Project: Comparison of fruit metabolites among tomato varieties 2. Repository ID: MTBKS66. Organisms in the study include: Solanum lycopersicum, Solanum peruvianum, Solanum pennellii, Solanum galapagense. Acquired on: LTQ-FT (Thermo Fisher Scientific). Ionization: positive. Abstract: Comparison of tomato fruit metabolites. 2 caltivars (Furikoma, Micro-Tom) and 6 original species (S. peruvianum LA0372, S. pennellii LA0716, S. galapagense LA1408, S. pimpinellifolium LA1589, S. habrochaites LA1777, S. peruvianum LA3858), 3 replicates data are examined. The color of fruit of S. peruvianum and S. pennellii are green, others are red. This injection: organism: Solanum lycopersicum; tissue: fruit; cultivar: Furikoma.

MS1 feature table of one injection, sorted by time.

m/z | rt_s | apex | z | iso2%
810.444 | 1368 | 4.1e3 | - | -
1123.676 | 1374 | 1.6e4 | - | -
143.118 | 1374 | 9.7e3 | - | -
1102.661 | 1374 | 4.6e3 | - | -
469.354 | 1376 | 2.0e4 | - | -
381.035 | 1376 | 1.6e4 | - | -
1495.782 | 1376 | 8.3e3 | - | -
271.188 | 1378 | 8.4e3 | - | -
380.042 | 1382 | 5.1e3 | - | -
415.197 | 1382 | 3.8e3 | - | -
810.398 | 1384 | 2.9e4 | - | -
1119.724 | 1386 | 2.2e4 | - | -
382.029 | 1386 | 1.6e4 | - | -
195.088 | 1386 | 8.8e3 | - | -
609.240 | 1386 | 5.4e3 | - | -
379.032 | 1386 | 5.3e3 | - | -
540.604 | 1388 | 7.8e3 | - | -
376.042 | 1390 | 2.4e4 | - | -
810.881 | 1391 | 8.2e3 | - | -
470.357 | 1391 | 6.2e3 | - | -
239.212 | 1393 | 1.5e4 | - | -
143.118 | 1393 | 1.5e4 | - | -
359.750 | 1395 | 1.5e4 | - | -
1092.666 | 1395 | 1.3e4 | - | -
1094.215 | 1396 | 3.5e4 | - | -
540.618 | 1396 | 3.4e4 | - | -
1457.641 | 1396 | 3.2e4 | - | -
1457.241 | 1396 | 2.5e4 | - | -
1456.911 | 1396 | 2.2e4 | - | -
1457.574 | 1396 | 1.7e4 | - | -
359.747 | 1396 | 1.3e4 | - | -
215.848 | 1396 | 1.2e4 | - | -
236.178 | 1396 | 8.6e3 | - | -
269.811 | 1398 | 1.4e4 | - | -
539.613 | 1398 | 1.3e4 | - | -
394.319 | 1398 | 1.1e4 | - | -
142.097 | 1400 | 1.3e4 | - | -
195.088 | 1402 | 1.0e4 | - | -
324.207 | 1402 | 8.7e3 | - | -
1107.935 | 1403 | 3.4e4 | - | -
1476.334 | 1403 | 3.0e4 | - | -
1476.667 | 1403 | 2.5e4 | - | -
199.029 | 1403 | 1.2e4 | - | -
810.882 | 1403 | 1.1e4 | - | -
249.206 | 1405 | 3.1e4 | - | -
224.186 | 1407 | 1.5e4 | - | -
378.046 | 1407 | 7.4e3 | - | -
609.290 | 1410 | 3.1e4 | - | -
457.201 | 1410 | 1.9e4 | - | -
380.028 | 1410 | 1.8e4 | - | -
382.030 | 1410 | 1.4e4 | - | -
540.604 | 1410 | 8.8e3 | - | -
376.042 | 1412 | 3.0e4 | - | -
1164.033 | 1414 | 2.9e4 | 2 | -
380.042 | 1414 | 6.6e3 | - | -
541.274 | 1414 | 6.0e3 | - | -
693.276 | 1420 | 2.1e4 | - | -
469.354 | 1422 | 2.1e4 | - | -
609.240 | 1422 | 5.0e3 | - | -
818.913 | 1424 | 1.5e4 | 2 | -
610.211 | 1424 | 8.0e3 | - | -
249.206 | 1426 | 2.9e4 | - | -
224.185 | 1426 | 1.1e4 | - | -
235.176 | 1426 | 9.6e3 | - | -
391.284 | 1426 | 9.5e3 | - | -
811.435 | 1430 | 5.6e3 | - | -
376.042 | 1432 | 2.7e4 | 1 | -
541.281 | 1432 | 2.2e4 | - | -
382.029 | 1432 | 1.4e4 | - | -
1118.686 | 1432 | 8.3e3 | - | -
810.398 | 1434 | 3.7e4 | - | -
677.281 | 1434 | 3.1e4 | - | -
224.186 | 1434 | 1.5e4 | - | -
540.955 | 1434 | 5.4e3 | - | -
309.998 | 1436 | 1.5e4 | - | -
143.118 | 1436 | 1.1e4 | - | -
239.212 | 1438 | 1.5e4 | - | -
379.042 | 1438 | 8.1e3 | - | -
266.232 | 1440 | 3.4e4 | - | -
377.035 | 1440 | 5.1e3 | - | -
381.035 | 1442 | 2.0e4 | - | -
545.943 | 1444 | 9.1e3 | - | -
376.050 | 1444 | 3.7e3 | - | -
1120.726 | 1446 | 8.8e3 | - | -
470.357 | 1446 | 7.5e3 | - | -
415.197 | 1446 | 6.7e3 | - | -
540.621 | 1446 | 4.3e3 | - | -
308.001 | 1448 | 1.2e4 | - | -
1102.662 | 1452 | 6.3e3 | - | -
810.447 | 1452 | 3.7e3 | - | -
224.012 | 1456 | 4.2e3 | - | -
819.413 | 1458 | 7.0e3 | - | -
294.264 | 1462 | 9.1e3 | - | -
377.035 | 1462 | 5.6e3 | - | -
379.032 | 1464 | 5.9e3 | - | -
266.232 | 1466 | 3.0e4 | - | -
249.206 | 1468 | 2.7e4 | - | -
1118.686 | 1468 | 6.9e3 | - | -
376.041 | 1470 | 2.7e4 | 1 | -
625.275 | 1470 | 6.7e3 | - | -
810.933 | 1472 | 8.5e3 | - | -
609.290 | 1475 | 2.8e4 | - | -
379.042 | 1477 | 6.4e3 | - | -
195.087 | 1477 | 5.0e3 | - | -
380.041 | 1479 | 5.7e3 | - | -
378.026 | 1481 | 1.4e4 | - | -
551.351 | 1483 | 1.2e4 | - | -
324.207 | 1483 | 9.8e3 | - | -
1120.725 | 1483 | 8.2e3 | - | -
239.212 | 1485 | 1.3e4 | - | -
470.357 | 1487 | 6.0e3 | - | -
1118.720 | 1489 | 2.9e4 | - | -
810.873 | 1489 | 1.3e4 | - | -
198.185 | 1491 | 1.6e4 | - | -
1140.651 | 1493 | 9.1e3 | - | -
207.159 | 1495 | 1.6e4 | - | -
819.414 | 1495 | 8.7e3 | - | -
217.040 | 1495 | 6.3e3 | - | -
376.022 | 1495 | 4.1e3 | - | -
376.029 | 1497 | 1.1e4 | - | -
541.615 | 1499 | 1.1e4 | - | -
229.141 | 1502 | 1.7e4 | - | -
382.029 | 1502 | 1.6e4 | - | -
245.115 | 1502 | 1.3e4 | - | -
143.118 | 1502 | 1.2e4 | - | -
379.031 | 1504 | 6.0e3 | - | -
377.035 | 1504 | 5.3e3 | - | -
610.301 | 1504 | 4.8e3 | - | -
540.622 | 1504 | 4.2e3 | - | -
381.035 | 1511 | 1.9e4 | - | -
1101.660 | 1511 | 8.8e3 | - | -
239.212 | 1513 | 1.4e4 | - | -
609.308 | 1513 | 5.3e3 | - | -
812.418 | 1517 | 9.0e3 | - | -
551.351 | 1519 | 1.4e4 | - | -
381.035 | 1523 | 1.7e4 | - | -
195.088 | 1523 | 8.2e3 | - | -
382.029 | 1525 | 1.5e4 | - | -
223.388 | 1525 | 6.2e3 | - | -
236.114 | 1527 | 4.6e3 | - | -
266.228 | 1527 | 3.2e3 | - | -
235.174 | 1531 | 2.9e3 | - | -
541.281 | 1533 | 2.5e4 | - | -
525.269 | 1535 | 1.5e4 | - | -
551.853 | 1535 | 9.8e3 | - | -
199.029 | 1535 | 8.3e3 | - | -
810.875 | 1537 | 1.1e4 | - | -
1119.691 | 1537 | 4.6e3 | - | -
610.302 | 1541 | 5.0e3 | - | -
811.437 | 1541 | 3.4e3 | - | -
239.212 | 1545 | 1.6e4 | - | -
382.029 | 1545 | 1.1e4 | - | -
381.035 | 1547 | 2.0e4 | - | -
541.264 | 1551 | 1.8e4 | - | -
1118.687 | 1551 | 6.8e3 | - | -
249.206 | 1555 | 3.2e4 | - | -
217.040 | 1559 | 6.4e3 | - | -
625.275 | 1559 | 4.6e3 | - | -
812.416 | 1561 | 9.4e3 | - | -
235.174 | 1561 | 4.8e3 | - | -
811.374 | 1563 | 4.4e3 | - | -
378.026 | 1565 | 1.3e4 | - | -
207.159 | 1565 | 1.3e4 | - | -
324.207 | 1565 | 7.3e3 | - | -
224.186 | 1569 | 1.9e4 | - | -
239.212 | 1571 | 1.3e4 | - | -
266.235 | 1571 | 5.9e3 | - | -
541.281 | 1573 | 2.9e4 | - | -
541.615 | 1573 | 8.2e3 | - | -
470.357 | 1573 | 8.2e3 | - | -
236.176 | 1573 | 4.0e3 | - | -
811.382 | 1575 | 4.2e3 | - | -
250.209 | 1577 | 4.8e3 | - | -
378.045 | 1579 | 6.1e3 | - | -
382.029 | 1582 | 1.2e4 | - | -
377.035 | 1582 | 5.3e3 | - | -
266.232 | 1584 | 3.4e4 | - | -
143.118 | 1584 | 1.3e4 | - | -
783.571 | 1584 | 8.0e3 | - | -
380.042 | 1584 | 6.4e3 | - | -
239.212 | 1586 | 1.3e4 | - | -
546.278 | 1586 | 1.0e4 | - | -
224.186 | 1587 | 1.8e4 | - | -
610.302 | 1587 | 4.4e3 | - | -
381.035 | 1589 | 2.0e4 | - | -
1101.660 | 1589 | 7.9e3 | - | -
834.407 | 1589 | 7.8e3 | - | -
1123.637 | 1589 | 6.7e3 | - | -
625.274 | 1589 | 5.4e3 | - | -
267.236 | 1589 | 4.9e3 | - | -
810.398 | 1591 | 3.6e4 | - | -
271.188 | 1594 | 9.0e3 | - | -
541.615 | 1596 | 6.6e3 | - | -
811.436 | 1598 | 5.5e3 | - | -
391.284 | 1604 | 7.9e3 | - | -
610.211 | 1604 | 7.1e3 | - | -
207.159 | 1606 | 1.2e4 | - | -
1101.661 | 1606 | 8.0e3 | - | -
199.029 | 1608 | 8.2e3 | - | -
551.853 | 1608 | 7.1e3 | - | -
236.114 | 1608 | 4.9e3 | - | -
540.955 | 1608 | 4.2e3 | - | -
249.206 | 1610 | 3.1e4 | - | -
812.418 | 1610 | 8.8e3 | - | -
198.185 | 1612 | 1.5e4 | - | -
810.446 | 1612 | 5.0e3 | - | -
841.329 | 1614 | 1.6e4 | - | -
541.614 | 1614 | 8.3e3 | - | -
1102.665 | 1614 | 7.1e3 | - | -
811.379 | 1618 | 5.7e3 | - | -
1125.680 | 1618 | 5.0e3 | - | -
266.232 | 1622 | 3.2e4 | - | -
377.046 | 1622 | 5.5e3 | - | -
810.948 | 1622 | 4.4e3 | - | -
810.397 | 1624 | 3.6e4 | - | -
579.270 | 1624 | 4.5e3 | - | -
609.241 | 1626 | 4.9e3 | - | -
382.029 | 1628 | 1.3e4 | - | -
236.114 | 1628 | 6.7e3 | - | -
239.212 | 1631 | 1.3e4 | - | -
540.620 | 1631 | 6.3e3 | - | -
469.347 | 1631 | 6.1e3 | - | -
1119.689 | 1631 | 5.5e3 | - | -
249.206 | 1633 | 2.6e4 | - | -
266.228 | 1635 | 3.0e3 | - | -
469.353 | 1637 | 2.6e4 | - | -
1139.649 | 1637 | 1.5e4 | - | -
380.042 | 1637 | 1.0e4 | - | -
540.956 | 1639 | 5.3e3 | - | -
1118.687 | 1641 | 7.8e3 | - | -
810.933 | 1645 | 1.1e4 | - | -
470.357 | 1647 | 7.7e3 | - | -
236.114 | 1647 | 5.4e3 | - | -
379.042 | 1647 | 5.2e3 | - | -
391.284 | 1651 | 8.0e3 | - | -
610.303 | 1653 | 5.3e3 | - | -
249.208 | 1653 | 4.0e3 | - | -
810.398 | 1657 | 3.7e4 | - | -
1119.724 | 1657 | 2.1e4 | - | -
540.604 | 1657 | 1.6e4 | - | -
541.614 | 1657 | 8.1e3 | - | -
382.029 | 1659 | 1.5e4 | - | -
782.552 | 1659 | 4.3e3 | - | -
378.038 | 1661 | 3.2e4 | - | -
381.035 | 1661 | 1.9e4 | - | -
207.159 | 1661 | 1.1e4 | - | -
834.405 | 1661 | 6.7e3 | - | -
1123.646 | 1663 | 4.4e3 | - | -
811.375 | 1665 | 4.7e3 | - | -
610.294 | 1670 | 1.1e4 | - | -
612.208 | 1674 | 5.4e3 | - | -
785.588 | 1676 | 6.6e3 | - | -
380.041 | 1676 | 5.2e3 | - | -
249.206 | 1678 | 3.0e4 | - | -
540.604 | 1678 | 1.5e4 | - | -
609.240 | 1678 | 5.2e3 | - | -
551.351 | 1680 | 1.1e4 | - | -
376.043 | 1686 | 3.0e4 | - | -
198.185 | 1686 | 1.5e4 | - | -
545.944 | 1686 | 1.2e4 | - | -
378.046 | 1686 | 6.9e3 | - | -
143.118 | 1688 | 7.4e3 | - | -
207.159 | 1690 | 1.1e4 | - | -
811.436 | 1690 | 4.1e3 | - | -
239.212 | 1693 | 1.4e4 | - | -
546.278 | 1693 | 9.7e3 | - | -
271.188 | 1700 | 7.1e3 | - | -
625.276 | 1700 | 7.0e3 | - | -
309.998 | 1703 | 1.5e4 | - | -
235.149 | 1703 | 3.3e3 | - | -
812.420 | 1705 | 1.0e4 | - | -
394.327 | 1705 | 8.4e3 | - | -
782.552 | 1705 | 7.3e3 | - | -
811.382 | 1705 | 5.2e3 | - | -
249.206 | 1709 | 2.5e4 | - | -
1119.687 | 1709 | 5.1e3 | - | -
143.118 | 1711 | 8.7e3 | - | -
540.939 | 1713 | 1.2e4 | - | -
810.373 | 1717 | 1.2e4 | 2 | -
1125.682 | 1717 | 7.5e3 | - | -
311.995 | 1717 | 5.4e3 | - | -
376.043 | 1723 | 2.7e4 | - | -
143.118 | 1723 | 9.3e3 | - | -
376.046 | 1726 | 9.7e3 | - | -
810.948 | 1726 | 4.6e3 | - | -
198.185 | 1728 | 1.6e4 | - | -
811.436 | 1730 | 5.5e3 | - | -
541.274 | 1730 | 5.4e3 | - | -
541.281 | 1732 | 2.8e4 | - | -
781.541 | 1732 | 5.5e3 | - | -
239.212 | 1734 | 1.6e4 | - | -
541.614 | 1734 | 1.0e4 | - | -
625.274 | 1736 | 6.8e3 | - | -
819.415 | 1736 | 6.5e3 | - | -
199.029 | 1738 | 9.0e3 | - | -
143.060 | 1738 | 6.9e3 | - | -
1119.687 | 1738 | 4.1e3 | - | -
382.029 | 1740 | 1.5e4 | - | -
609.241 | 1742 | 5.0e3 | - | -
266.233 | 1744 | 3.3e4 | - | -
236.114 | 1744 | 4.5e3 | - | -
294.264 | 1746 | 4.5e3 | - | -
244.191 | 1752 | 3.2e4 | - | -
224.186 | 1752 | 1.4e4 | - | -
195.088 | 1752 | 7.0e3 | - | -
249.206 | 1754 | 2.8e4 | - | -
271.188 | 1754 | 7.2e3 | - | -
834.408 | 1754 | 5.8e3 | - | -
239.212 | 1756 | 1.3e4 | - | -
199.029 | 1756 | 6.7e3 | - | -
198.185 | 1760 | 1.2e4 | - | -
394.336 | 1760 | 5.9e3 | - | -
381.035 | 1762 | 2.2e4 | - | -
758.569 | 1762 | 8.5e3 | - | -
551.853 | 1762 | 5.6e3 | - | -
810.397 | 1764 | 3.7e4 | - | -
609.240 | 1764 | 6.9e3 | - | -
236.177 | 1764 | 5.1e3 | - | -
579.270 | 1764 | 4.7e3 | - | -
810.949 | 1766 | 4.8e3 | - | -
551.351 | 1768 | 9.8e3 | - | -
811.375 | 1768 | 4.6e3 | - | -
271.188 | 1770 | 8.2e3 | - | -
1119.688 | 1772 | 5.8e3 | - | -
309.998 | 1774 | 1.5e4 | - | -
541.615 | 1774 | 1.2e4 | - | -
540.620 | 1774 | 6.3e3 | - | -
818.412 | 1776 | 1.8e4 | - | -
540.939 | 1776 | 1.3e4 | - | -
143.118 | 1779 | 1.2e4 | - | -
1495.793 | 1779 | 7.8e3 | - | -
249.206 | 1783 | 2.7e4 | - | -
308.001 | 1783 | 1.5e4 | - | -
198.185 | 1783 | 1.3e4 | - | -
469.347 | 1783 | 6.8e3 | - | -
612.288 | 1783 | 4.4e3 | - | -
612.208 | 1785 | 6.3e3 | - | -
811.436 | 1787 | 5.8e3 | - | -
781.538 | 1789 | 6.1e3 | - | -
198.185 | 1791 | 1.5e4 | - | -
207.159 | 1791 | 1.1e4 | - | -
143.118 | 1793 | 9.3e3 | - | -
377.034 | 1793 | 5.9e3 | - | -
1123.640 | 1793 | 5.8e3 | - | -
236.178 | 1793 | 4.2e3 | - | -
810.901 | 1795 | 2.9e4 | - | -
541.274 | 1797 | 7.5e3 | - | -
611.276 | 1797 | 5.1e3 | - | -
376.049 | 1799 | 4.7e3 | - | -
714.551 | 1801 | 8.9e3 | - | -
834.406 | 1801 | 8.1e3 | - | -
810.447 | 1801 | 6.6e3 | - | -
378.039 | 1805 | 3.2e4 | - | -
812.419 | 1805 | 7.6e3 | - | -
378.045 | 1805 | 6.8e3 | - | -
143.118 | 1809 | 1.0e4 | - | -
811.437 | 1811 | 5.1e3 | - | -
1123.641 | 1815 | 6.2e3 | - | -
377.045 | 1815 | 5.8e3 | - | -
541.616 | 1817 | 9.3e3 | - | -
781.540 | 1819 | 5.3e3 | - | -
609.240 | 1821 | 4.7e3 | - | -
266.233 | 1823 | 3.2e4 | - | -
540.604 | 1825 | 1.8e4 | - | -
143.118 | 1825 | 9.9e3 | - | -
1125.684 | 1825 | 7.8e3 | - | -
378.040 | 1827 | 3.0e4 | - | -
308.001 | 1827 | 1.4e4 | - | -
266.233 | 1829 | 3.1e4 | - | -
610.303 | 1829 | 5.8e3 | - | -
546.278 | 1831 | 8.7e3 | - | -
540.938 | 1833 | 1.3e4 | - | -
810.948 | 1833 | 5.5e3 | - | -
834.406 | 1835 | 7.9e3 | - | -
309.998 | 1837 | 1.5e4 | - | -
249.206 | 1839 | 3.2e4 | - | -
382.029 | 1839 | 1.4e4 | - | -
198.185 | 1839 | 1.4e4 | - | -
551.352 | 1839 | 8.3e3 | - | -
1118.687 | 1839 | 7.1e3 | - | -
236.178 | 1839 | 5.8e3 | - | -
143.118 | 1841 | 7.2e3 | - | -
239.212 | 1845 | 1.6e4 | - | -
1123.640 | 1845 | 4.6e3 | - | -
207.159 | 1847 | 1.1e4 | - | -
819.415 | 1847 | 8.3e3 | - | -
378.039 | 1849 | 2.9e4 | - | -
266.233 | 1849 | 2.9e4 | - | -
1102.665 | 1849 | 6.8e3 | - | -
376.049 | 1849 | 4.7e3 | - | -
311.995 | 1851 | 6.2e3 | - | -
810.375 | 1852 | 1.1e4 | - | -
541.274 | 1852 | 8.7e3 | 3 | -
1120.728 | 1852 | 8.5e3 | - | -
1119.691 | 1852 | 4.7e3 | - | -
142.098 | 1854 | 3.3e4 | - | -
381.035 | 1858 | 1.9e4 | - | -
611.276 | 1858 | 6.6e3 | - | -
199.029 | 1858 | 3.9e3 | - | -
271.188 | 1860 | 9.4e3 | - | -
